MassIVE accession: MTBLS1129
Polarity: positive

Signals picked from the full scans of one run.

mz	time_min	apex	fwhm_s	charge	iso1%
237.989	1.48	9.6e3	7	-	-
556.141	1.48	6.1e3	4	2	50
673.083	1.48	5.4e3	5	1	28
501.007	1.48	4.1e3	8	-	-
154.021	1.49	8.8e3	7	2	15
370.029	1.49	8.3e3	7	-	-
183.540	1.49	4.6e3	7	-	-
485.026	1.49	3.3e3	4	-	-
490.059	1.49	2.8e3	4	2	68
414.113	1.49	2.6e3	3	2	60
498.969	1.50	2.7e3	8	-	-
198.941	1.52	1.4e4	1	-	-
77.039	1.52	1.4e4	2	-	-
163.029	1.52	1.2e4	1	-	-
285.104	1.52	1.2e4	2	-	-
318.879	1.52	1.0e4	2	-	-
350.835	1.52	8.7e3	2	-	-
280.099	1.52	8.1e3	3	-	-
100.112	1.52	8.1e3	2	-	-
231.908	1.52	7.6e3	24	-	-
220.874	1.52	7.2e3	2	-	-
250.941	1.52	3.2e3	2	-	-
581.133	1.52	3.1e3	1	-	-
101.950	1.52	2.7e3	55	-	-
258.130	1.53	4.3e3	6	-	-
357.080	1.53	4.0e3	3	-	-
272.933	1.57	4.1e3	4	-	-
255.000	1.57	4.3e3	4	-	-
279.907	1.57	2.5e3	2	-	-
364.066	1.59	2.9e3	7	-	-
216.086	1.59	2.9e3	5	-	-
272.936	1.59	4.1e3	2	-	-
241.995	1.60	2.6e3	3	-	-
325.921	1.60	3.0e3	2	-	-
357.074	1.63	3.8e3	6	-	-
216.086	1.65	3.1e3	4	-	-
255.000	1.66	5.2e3	4	-	-
158.961	1.67	5.0e3	6	-	-
357.078	1.67	4.1e3	20	-	-
325.916	1.67	3.0e3	11	-	-
